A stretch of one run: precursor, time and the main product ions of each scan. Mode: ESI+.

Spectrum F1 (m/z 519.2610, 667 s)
57.0765 = 24, 104.9903 = 11, 124.0842 = 24, 135.0013 = 20, 153.0486 = 12, 165.0868 = 14, 183.0138 = 14, 183.0585 = 11, 188.1115 = 12, 191.1095 = 12, 213.0543 = 12, 223.9685 = 11, 230.2483 = 12, 280.1390 = 13, 307.1012 = 13, 318.1126 = 12, 343.1305 = 14, 367.1379 = 14, 385.1795 = 18, 413.2691 = 13, 420.0889 = 13, 440.1647 = 13, 516.3956 = 14, 516.7888 = 16, 517.2625 = 12, 517.2888 = 13, 517.3669 = 83, 519.2599 = 1000

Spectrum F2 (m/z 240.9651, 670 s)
90.9770 = 528, 100.0755 = 84, 104.9919 = 1000, 106.9589 = 94, 106.9978 = 84, 114.0930 = 77, 123.0888 = 90, 133.0759 = 97, 148.0354 = 84, 148.0870 = 79, 151.1064 = 77, 157.0836 = 526, 158.0874 = 125, 158.9703 = 138, 159.0625 = 139, 159.2028 = 121, 161.1314 = 94, 162.0479 = 94, 171.0967 = 363, 172.9775 = 132, 173.0161 = 83, 177.0131 = 255, 184.1326 = 134, 199.1490 = 94, 200.9747 = 95, 226.1073 = 83, 237.2253 = 88, 238.1256 = 88

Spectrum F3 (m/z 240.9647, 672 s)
90.9774 = 820, 92.9843 = 201, 97.0649 = 102, 104.9918 = 756, 106.9504 = 351, 107.9644 = 244, 109.0643 = 107, 142.1265 = 133, 157.0821 = 1000, 158.9634 = 341, 161.0309 = 116, 171.0970 = 417, 172.1033 = 114, 172.9796 = 325, 173.0180 = 218, 174.0499 = 130, 174.9820 = 111, 175.0112 = 107, 183.1085 = 114, 184.1732 = 116, 192.0302 = 118, 194.1434 = 121, 200.0983 = 116, 202.1344 = 114, 205.0838 = 121, 213.0443 = 116, 226.0805 = 145, 238.1432 = 185

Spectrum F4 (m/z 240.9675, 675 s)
90.9781 = 593, 92.9809 = 87, 104.9939 = 849, 106.9515 = 102, 126.0984 = 102, 157.0848 = 1000, 158.0896 = 102, 161.0178 = 122, 162.0895 = 91, 162.9981 = 100, 171.0979 = 324, 172.9805 = 210, 173.0800 = 145, 174.0186 = 143, 175.0347 = 122, 177.0518 = 87, 178.1572 = 120, 180.0156 = 87, 182.0999 = 91, 183.1703 = 85, 186.2235 = 102, 188.0044 = 102, 193.1486 = 102, 203.0711 = 98, 213.1106 = 89, 219.0580 = 100, 238.2007 = 100, 239.0908 = 91

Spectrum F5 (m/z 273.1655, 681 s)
107.0907 = 48, 111.0913 = 45, 120.9896 = 62, 130.0668 = 46, 135.0057 = 214, 141.0720 = 46, 147.0390 = 45, 148.0831 = 46, 150.1016 = 45, 158.1892 = 48, 159.0716 = 52, 161.1234 = 48, 172.0788 = 45, 177.1527 = 56, 179.0841 = 139, 183.1730 = 58, 184.0774 = 61, 189.0880 = 57, 189.1501 = 46, 191.0828 = 50, 191.1089 = 70, 203.0871 = 51, 240.2293 = 48, 256.2663 = 46, 273.1643 = 1000

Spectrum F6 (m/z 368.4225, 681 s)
81.0734 = 12, 85.1016 = 13, 135.0027 = 45, 324.3241 = 286, 325.3281 = 97, 368.4229 = 1000

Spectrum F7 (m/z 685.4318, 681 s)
87.9788 = 17, 89.0588 = 17, 147.0677 = 17, 149.0485 = 24, 207.0318 = 20, 253.0807 = 18, 274.1804 = 23, 317.7603 = 17, 346.2041 = 18, 350.2556 = 20, 431.0844 = 21, 440.1966 = 19, 495.2756 = 17, 496.2705 = 73, 516.8696 = 18, 520.3370 = 18, 535.2285 = 31, 552.3300 = 19, 553.3353 = 17, 608.3790 = 34, 616.4967 = 29, 621.2794 = 18, 655.4097 = 17, 664.4519 = 27, 665.4651 = 32, 681.5687 = 28, 683.5217 = 29, 685.4299 = 1000

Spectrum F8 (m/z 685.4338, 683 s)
105.9924 = 20, 135.1139 = 20, 164.9371 = 24, 213.1128 = 29, 221.0795 = 20, 239.0916 = 20, 245.1002 = 21, 310.2789 = 21, 317.0043 = 22, 348.9419 = 20, 352.9576 = 23, 418.9983 = 24, 440.2102 = 24, 495.2640 = 28, 497.2761 = 26, 497.3898 = 28, 520.2766 = 20, 546.8400 = 20, 552.3220 = 38, 603.0554 = 25, 608.4073 = 30, 618.4395 = 20, 626.3303 = 21, 681.5610 = 22, 682.4302 = 21, 682.4912 = 29, 683.5212 = 68, 685.4352 = 1000

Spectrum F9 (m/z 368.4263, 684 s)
62.9833 = 15, 86.0998 = 14, 95.0869 = 18, 135.0046 = 54, 147.1265 = 14, 157.0837 = 14, 257.1404 = 18, 267.2702 = 16, 283.1529 = 14, 286.9967 = 14, 324.3273 = 329, 325.3322 = 102, 368.4263 = 1000

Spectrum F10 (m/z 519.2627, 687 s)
122.1012 = 17, 135.0016 = 65, 147.0802 = 19, 151.9832 = 16, 154.9907 = 15, 174.0124 = 15, 177.1116 = 28, 203.0660 = 16, 229.1442 = 16, 243.1251 = 18, 251.1419 = 18, 270.3178 = 34, 307.0964 = 17, 308.2177 = 18, 343.1373 = 14, 345.2402 = 19, 367.1628 = 24, 371.1557 = 14, 372.1643 = 27, 387.0497 = 16, 387.1265 = 16, 479.2738 = 18, 504.2300 = 28, 515.3908 = 26, 517.1268 = 17, 517.2343 = 16, 517.3705 = 46, 519.2618 = 1000

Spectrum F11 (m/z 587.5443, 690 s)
135.0046 = 15, 147.1104 = 8, 181.0483 = 5, 300.9009 = 6, 313.9197 = 6, 323.1628 = 7, 355.9381 = 5, 467.8106 = 5, 503.1928 = 6, 519.2594 = 69, 520.2639 = 19, 525.8877 = 14, 545.8947 = 5, 555.3831 = 5, 585.3015 = 15, 585.5367 = 6, 587.5441 = 1000

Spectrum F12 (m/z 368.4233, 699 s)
60.0823 = 25, 83.0888 = 18, 86.0976 = 15, 109.1038 = 14, 135.0018 = 26, 324.3250 = 306, 325.3287 = 92, 326.3304 = 14, 368.4233 = 1000

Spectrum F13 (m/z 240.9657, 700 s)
89.0586 = 72, 90.9771 = 667, 98.9634 = 66, 104.9921 = 1000, 105.9987 = 67, 106.9979 = 63, 107.9667 = 183, 127.1071 = 76, 130.1566 = 70, 132.9844 = 96, 146.0708 = 78, 157.0844 = 442, 161.0206 = 241, 171.1003 = 222, 172.1036 = 121, 173.0772 = 117, 174.0143 = 115, 175.0355 = 287, 177.0086 = 93, 182.8938 = 75, 183.0153 = 63, 186.9877 = 72, 192.1397 = 67, 194.0738 = 72, 226.0126 = 66, 228.1148 = 67, 237.0843 = 75, 238.1407 = 222

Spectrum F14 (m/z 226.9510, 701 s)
71.0735 = 156, 90.9780 = 785, 91.0566 = 91, 125.0958 = 91, 135.0064 = 74, 138.9568 = 94, 144.0899 = 141, 146.0962 = 79, 149.0741 = 67, 156.9870 = 168, 157.0828 = 1000, 158.0876 = 246, 158.9653 = 143, 161.0173 = 406, 168.0822 = 77, 172.1106 = 77, 183.1740 = 76, 184.0272 = 94, 186.1111 = 72, 188.0145 = 77, 189.1146 = 117, 190.0470 = 70, 204.0180 = 76, 213.1148 = 76, 223.0037 = 84, 225.1149 = 94, 225.1978 = 79, 225.2308 = 86

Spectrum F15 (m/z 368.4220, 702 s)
60.0828 = 29, 101.0591 = 12, 135.0006 = 44, 162.0751 = 11, 324.3222 = 259, 325.3265 = 78, 366.3574 = 13, 368.4213 = 1000

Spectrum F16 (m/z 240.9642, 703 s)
64.9770 = 81, 80.9487 = 81, 90.9762 = 456, 104.9925 = 1000, 105.9935 = 77, 157.0799 = 223, 157.1664 = 96, 158.9608 = 88, 161.0269 = 93, 171.0976 = 124, 172.9804 = 77, 173.0190 = 96, 173.0787 = 215, 174.0581 = 124, 175.0336 = 197, 176.0578 = 78, 177.0083 = 130, 182.0658 = 93, 198.1010 = 77, 201.0857 = 85, 204.0589 = 88, 217.0329 = 94, 220.1312 = 85, 224.9983 = 75, 226.0803 = 85, 236.1027 = 86, 237.1099 = 137, 238.1396 = 81

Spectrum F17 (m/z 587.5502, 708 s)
82.9432 = 10, 85.1032 = 9, 135.0028 = 13, 150.9795 = 9, 239.1219 = 9, 259.0555 = 9, 279.1949 = 10, 309.3408 = 15, 310.3084 = 11, 353.1339 = 10, 355.9348 = 10, 371.1705 = 11, 437.1989 = 10, 501.8789 = 10, 519.2614 = 112, 520.2694 = 26, 521.2719 = 34, 525.9003 = 43, 527.9144 = 13, 528.9150 = 9, 530.3786 = 14, 543.9080 = 11, 584.3977 = 15, 584.8904 = 14, 585.2872 = 21, 585.3785 = 13, 585.4855 = 10, 587.5497 = 1000

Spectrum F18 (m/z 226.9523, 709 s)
80.9498 = 82, 90.9779 = 879, 109.0659 = 110, 116.9782 = 138, 121.0744 = 104, 122.0706 = 93, 123.0503 = 89, 132.0567 = 123, 134.0703 = 114, 135.1216 = 184, 137.0839 = 104, 148.0885 = 391, 149.0696 = 86, 149.0870 = 127, 151.1044 = 93, 153.0987 = 82, 157.0850 = 1000, 157.9877 = 110, 158.0907 = 197, 158.9680 = 309, 161.0203 = 296, 163.0982 = 91, 169.0462 = 95, 184.0262 = 104, 189.1165 = 84, 196.1346 = 99, 212.0693 = 93, 224.1494 = 91

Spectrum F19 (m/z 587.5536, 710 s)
134.0630 = 12, 135.0023 = 10, 147.0922 = 9, 155.1840 = 11, 173.1193 = 9, 175.9564 = 9, 179.1071 = 10, 190.0441 = 12, 269.0005 = 9, 273.1787 = 10, 307.1289 = 12, 311.3122 = 13, 345.9362 = 12, 355.9315 = 16, 369.1263 = 11, 371.1706 = 16, 388.9222 = 9, 423.8702 = 14, 437.1226 = 9, 438.1995 = 9, 459.8727 = 10, 519.2667 = 129, 520.2685 = 31, 525.9062 = 19, 529.4252 = 11, 529.8895 = 12, 545.9093 = 14, 587.5535 = 1000

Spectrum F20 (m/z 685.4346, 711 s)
101.0610 = 26, 109.1026 = 17, 158.9708 = 17, 188.1005 = 20, 215.1273 = 20, 255.9397 = 18, 272.0172 = 17, 299.3044 = 20, 300.9873 = 17, 306.9770 = 18, 324.1640 = 20, 340.1342 = 29, 377.1725 = 18, 496.2615 = 36, 519.2599 = 32, 535.2367 = 29, 551.3299 = 35, 552.3268 = 58, 608.3917 = 22, 609.3947 = 18, 652.4756 = 19, 664.4568 = 52, 665.4581 = 23, 681.5558 = 53, 682.5755 = 46, 683.4875 = 36, 683.5702 = 25, 685.4327 = 1000

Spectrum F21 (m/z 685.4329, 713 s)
99.1234 = 26, 133.9976 = 22, 169.1957 = 19, 187.0977 = 20, 205.0801 = 21, 243.1248 = 20, 302.0614 = 21, 343.3163 = 21, 380.2448 = 19, 414.8346 = 33, 439.2007 = 20, 440.2048 = 20, 495.2620 = 54, 496.2694 = 84, 552.3269 = 42, 608.3783 = 29, 608.4088 = 23, 608.7394 = 25, 617.5125 = 33, 619.4413 = 30, 664.4594 = 37, 681.4752 = 22, 681.5590 = 50, 682.4263 = 30, 682.5731 = 49, 683.4307 = 33, 683.5249 = 26, 685.4330 = 1000

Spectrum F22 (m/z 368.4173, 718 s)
85.1003 = 18, 86.0953 = 15, 95.0848 = 14, 101.0583 = 19, 134.9988 = 38, 324.3196 = 348, 325.3248 = 120, 368.4182 = 1000

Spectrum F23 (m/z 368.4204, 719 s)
85.1012 = 20, 90.9789 = 23, 324.3226 = 459, 325.3264 = 106, 368.4214 = 1000

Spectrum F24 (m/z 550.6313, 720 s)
135.0036 = 10, 298.3481 = 34, 299.3497 = 25, 355.0705 = 6, 548.6187 = 11, 550.6290 = 1000

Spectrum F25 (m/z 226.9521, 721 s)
80.9465 = 64, 89.0623 = 86, 90.9770 = 1000, 100.0430 = 46, 108.9865 = 64, 111.0573 = 53, 124.0402 = 49, 125.0853 = 55, 138.1267 = 52, 140.1232 = 59, 146.9407 = 78, 148.0880 = 130, 153.1287 = 60, 156.0631 = 53, 157.0835 = 261, 159.0749 = 59, 161.0196 = 171, 162.0473 = 67, 167.0799 = 46, 173.0792 = 53, 173.2116 = 56, 186.1007 = 57, 189.1155 = 64, 190.1011 = 60, 209.0778 = 60, 223.1568 = 52, 225.1138 = 53, 225.1328 = 58

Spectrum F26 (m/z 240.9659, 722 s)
90.9774 = 424, 100.0803 = 57, 104.9928 = 1000, 105.9976 = 50, 107.9676 = 46, 126.0798 = 50, 135.1231 = 92, 157.0383 = 50, 157.0840 = 302, 158.1876 = 47, 161.0169 = 92, 162.9977 = 45, 163.0963 = 50, 171.0991 = 106, 172.0980 = 47, 172.9781 = 161, 175.0356 = 397, 175.0621 = 49, 176.0687 = 111, 177.0527 = 51, 177.0904 = 55, 187.0934 = 66, 197.1174 = 47, 202.1557 = 48, 226.2143 = 73, 227.0843 = 50, 238.1370 = 74, 238.1537 = 65

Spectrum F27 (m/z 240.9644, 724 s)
90.9824 = 74, 104.9917 = 1000, 107.9668 = 185, 123.0536 = 66, 123.0883 = 67, 127.0232 = 67, 141.1013 = 74, 157.0837 = 365, 158.0895 = 66, 161.0188 = 130, 162.9952 = 159, 170.1485 = 70, 171.0961 = 251, 172.9798 = 271, 173.0768 = 112, 174.0141 = 217, 175.0327 = 273, 175.0983 = 71, 176.0642 = 214, 177.1396 = 68, 184.8886 = 102, 192.1107 = 81, 204.1715 = 68, 215.0777 = 78, 237.1736 = 67, 238.1405 = 100, 239.0844 = 81, 239.1619 = 104

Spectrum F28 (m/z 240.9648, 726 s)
83.0915 = 129, 90.9766 = 726, 94.0639 = 96, 104.9921 = 1000, 107.9684 = 182, 126.9719 = 96, 137.0945 = 94, 142.1225 = 127, 147.1037 = 82, 157.0826 = 730, 158.0841 = 130, 161.0182 = 160, 162.0834 = 141, 171.0962 = 244, 172.0338 = 134, 174.0150 = 87, 174.0752 = 84, 175.0332 = 194, 177.0148 = 125, 178.1173 = 91, 184.0749 = 84, 184.1317 = 218, 184.1646 = 91, 193.0875 = 87, 200.0601 = 84, 238.1405 = 130, 239.0876 = 87, 239.1255 = 86

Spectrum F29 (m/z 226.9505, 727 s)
58.0664 = 72, 80.9473 = 106, 90.9770 = 1000, 125.0688 = 97, 131.1083 = 71, 132.0783 = 86, 135.1153 = 78, 137.1098 = 79, 139.1304 = 71, 142.0893 = 83, 148.0857 = 252, 149.0771 = 71, 157.0832 = 793, 158.9622 = 284, 161.0160 = 122, 162.9973 = 92, 171.0128 = 71, 172.1027 = 161, 175.1091 = 71, 183.0110 = 97, 184.0837 = 92, 185.1062 = 72, 195.0861 = 79, 197.0660 = 99, 201.1175 = 93, 212.2362 = 78, 215.1682 = 81, 225.1022 = 93

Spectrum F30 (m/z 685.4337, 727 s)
89.0610 = 27, 139.9112 = 15, 173.0880 = 18, 177.1109 = 16, 184.9758 = 16, 231.0603 = 17, 327.0670 = 16, 345.0422 = 16, 381.1393 = 49, 458.2474 = 15, 495.2624 = 36, 496.2715 = 50, 497.2747 = 29, 535.2350 = 32, 552.3300 = 60, 553.3100 = 21, 608.3938 = 37, 610.4261 = 17, 617.5119 = 18, 651.0366 = 19, 661.9908 = 19, 664.4514 = 47, 681.4141 = 26, 681.5295 = 23, 681.8729 = 18, 682.4288 = 23, 683.4171 = 35, 685.4330 = 1000

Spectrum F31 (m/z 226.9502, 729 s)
90.9763 = 1000, 92.9816 = 92, 104.9917 = 239, 107.0825 = 96, 108.0573 = 162, 110.0697 = 82, 124.1111 = 82, 130.1043 = 90, 136.0866 = 84, 136.1273 = 162, 145.0715 = 76, 146.9359 = 78, 147.0886 = 96, 149.0705 = 198, 157.0811 = 858, 158.9628 = 415, 160.0378 = 76, 161.0156 = 437, 162.9952 = 86, 174.1003 = 94, 183.1728 = 84, 189.1136 = 98, 207.0569 = 88, 211.0541 = 88, 214.0995 = 124, 224.0875 = 80, 225.1121 = 80, 225.1380 = 82

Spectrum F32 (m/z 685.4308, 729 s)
95.0806 = 26, 124.0856 = 26, 135.0035 = 20, 154.1051 = 25, 159.1130 = 18, 177.1104 = 23, 195.1013 = 17, 283.2496 = 18, 307.2599 = 18, 355.2133 = 21, 381.1297 = 25, 429.0946 = 28, 496.2686 = 62, 497.2711 = 23, 519.2695 = 32, 552.3342 = 61, 553.3347 = 20, 608.3894 = 36, 614.8798 = 17, 617.5060 = 60, 619.4396 = 18, 622.4408 = 20, 664.4498 = 36, 665.4653 = 26, 681.6004 = 21, 682.6157 = 20, 683.4167 = 39, 685.4311 = 1000

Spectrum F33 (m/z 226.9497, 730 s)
80.9487 = 122, 90.9768 = 1000, 97.0667 = 64, 101.0636 = 87, 121.0729 = 54, 124.0741 = 75, 125.0694 = 108, 126.0566 = 59, 135.1190 = 64, 148.0830 = 68, 149.0715 = 112, 157.0814 = 418, 158.0856 = 127, 158.9642 = 171, 161.0186 = 103, 163.0003 = 164, 165.0176 = 60, 165.0521 = 54, 174.0985 = 54, 175.1176 = 59, 177.1086 = 69, 186.1057 = 58, 187.1143 = 85, 192.1330 = 63, 207.0553 = 66, 210.0769 = 61, 212.2386 = 92, 213.1226 = 79

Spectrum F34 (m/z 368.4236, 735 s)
60.0835 = 17, 71.0887 = 17, 85.1028 = 20, 135.0019 = 23, 324.3247 = 368, 325.3308 = 65, 368.4237 = 1000

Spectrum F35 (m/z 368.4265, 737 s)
135.0022 = 25, 157.0843 = 17, 167.0065 = 16, 324.3269 = 340, 325.3302 = 111, 326.3347 = 31, 368.4263 = 1000

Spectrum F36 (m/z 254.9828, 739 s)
90.9773 = 195, 104.9925 = 1000, 106.9525 = 61, 107.9666 = 94, 112.0782 = 40, 120.9651 = 45, 122.9301 = 50, 135.0037 = 94, 157.0816 = 43, 171.1008 = 109, 172.9814 = 201, 173.0790 = 58, 174.0123 = 63, 174.9982 = 45, 175.0332 = 48, 181.1432 = 47, 185.1163 = 67, 186.9985 = 192, 190.9706 = 48, 213.1267 = 44, 252.1753 = 53

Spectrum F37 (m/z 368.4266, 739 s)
60.0827 = 23, 71.0872 = 17, 90.9762 = 22, 109.0984 = 17, 135.0023 = 81, 283.2655 = 17, 324.3264 = 419, 325.3314 = 164, 326.3374 = 18, 368.4253 = 1000

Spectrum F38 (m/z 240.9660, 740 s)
90.9773 = 683, 104.9927 = 1000, 105.9974 = 56, 106.9494 = 81, 107.9687 = 82, 128.1530 = 50, 132.0821 = 51, 142.1027 = 46, 142.1216 = 55, 157.0827 = 265, 158.0848 = 40, 158.9650 = 88, 161.0819 = 45, 168.1126 = 41, 171.0981 = 175, 172.9793 = 199, 175.0340 = 102, 176.0639 = 78, 179.1155 = 46, 185.1110 = 49, 221.1681 = 41, 225.1152 = 71, 227.0901 = 44, 238.1603 = 54, 239.0721 = 50, 239.1370 = 51

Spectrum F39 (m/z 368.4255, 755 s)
71.0862 = 60, 95.0868 = 86, 123.1156 = 54, 211.2065 = 65, 268.2622 = 1000, 269.2652 = 258, 324.3284 = 417, 325.3303 = 150, 368.4254 = 565

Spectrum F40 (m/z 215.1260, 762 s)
72.9402 = 195, 73.9573 = 67, 75.0292 = 83, 90.9046 = 331, 92.9034 = 297, 94.9008 = 389, 96.8986 = 96, 98.9600 = 77, 98.9749 = 182, 111.9648 = 96, 115.9628 = 170, 116.9705 = 87, 118.9555 = 96, 118.9736 = 80, 126.9691 = 203, 131.9300 = 178, 132.9667 = 75, 133.9300 = 1000, 134.9310 = 97, 135.9260 = 207, 137.9223 = 131, 143.9709 = 99, 144.0863 = 119, 144.9562 = 92, 144.9795 = 69, 145.9671 = 70, 146.0908 = 110, 149.9734 = 83

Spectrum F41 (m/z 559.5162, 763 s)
123.0404 = 27, 132.9908 = 32, 173.9959 = 25, 191.9378 = 27, 204.9157 = 49, 214.9988 = 34, 242.0803 = 44, 257.1808 = 25, 303.1370 = 25, 313.8674 = 35, 317.1707 = 25, 322.8627 = 25, 326.9116 = 25, 353.0769 = 31, 361.9479 = 25, 381.1556 = 25, 408.8750 = 25, 409.7954 = 27, 410.6880 = 33, 429.1535 = 26, 448.8663 = 37, 455.8471 = 25, 494.0017 = 29, 497.9709 = 26, 519.2576 = 103, 523.2126 = 27, 557.3738 = 26, 559.5179 = 1000

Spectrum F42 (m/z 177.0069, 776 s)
72.9393 = 51, 74.9317 = 118, 76.9287 = 102, 85.9578 = 48, 92.9030 = 90, 96.8950 = 56, 98.9758 = 1000, 102.0543 = 46, 116.9864 = 91, 150.9603 = 44

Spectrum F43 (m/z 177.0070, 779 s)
72.9389 = 62, 90.9050 = 47, 92.9022 = 135, 98.9756 = 1000, 99.9774 = 41, 116.9857 = 191, 120.9124 = 40, 159.9097 = 47

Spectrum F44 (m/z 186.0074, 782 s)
62.9320 = 79, 62.9836 = 104, 67.9370 = 62, 71.9531 = 70, 81.0003 = 64, 82.9979 = 237, 84.9604 = 929, 85.9648 = 90, 90.9049 = 155, 97.9714 = 61, 97.9916 = 190, 98.9754 = 1000, 99.9825 = 79, 101.9515 = 155, 102.0147 = 87, 102.9685 = 121, 107.9295 = 65, 111.0042 = 61, 112.9246 = 80, 116.0511 = 63, 116.9740 = 167, 121.0319 = 59, 128.9615 = 81, 132.9991 = 81, 136.9375 = 87, 150.9911 = 85, 160.9245 = 59, 167.0379 = 97

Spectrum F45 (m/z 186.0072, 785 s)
71.9508 = 59, 75.9455 = 59, 84.9606 = 1000, 88.9131 = 60, 89.9066 = 104, 90.9038 = 141, 97.9694 = 151, 97.9930 = 384, 98.9757 = 487, 99.9642 = 58, 100.9456 = 72, 101.0105 = 60, 101.9499 = 260, 102.9327 = 61, 102.9681 = 128, 104.9926 = 148, 105.9409 = 96, 109.9930 = 73, 116.9533 = 58, 123.0024 = 65, 130.9381 = 61, 131.9740 = 64, 132.9995 = 68, 134.0022 = 59, 141.9794 = 82, 146.0681 = 66, 166.9803 = 63, 172.0862 = 68

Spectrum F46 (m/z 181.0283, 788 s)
67.9370 = 51, 71.9549 = 47, 84.9602 = 214, 97.9695 = 209, 98.9755 = 1000, 99.9806 = 56, 100.9335 = 56, 101.9503 = 67, 107.0555 = 67, 116.9864 = 84, 118.9421 = 53, 121.0891 = 46, 126.9665 = 58, 128.9394 = 65, 131.0659 = 47, 137.1162 = 47

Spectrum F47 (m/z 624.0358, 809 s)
477.9917 = 45, 540.0061 = 107, 558.0150 = 46, 622.0291 = 1000

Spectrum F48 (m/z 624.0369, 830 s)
540.0065 = 121, 622.0287 = 1000

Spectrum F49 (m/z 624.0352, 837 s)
477.9913 = 44, 540.0067 = 136, 558.0201 = 41, 622.0291 = 1000

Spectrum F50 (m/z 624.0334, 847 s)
477.9908 = 48, 540.0069 = 141, 558.0157 = 46, 622.0302 = 1000

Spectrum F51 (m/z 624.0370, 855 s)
477.9908 = 58, 540.0042 = 120, 558.0184 = 42, 622.0294 = 1000

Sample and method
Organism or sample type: Pseudomonas aeruginosa
Acquired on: maXis
Method: Bruker maXis LC-MS/MS
Strain: PA14
Study: MIMB Feature Based Molecular Networking for Metabolite Annotation Sample Data
MassIVE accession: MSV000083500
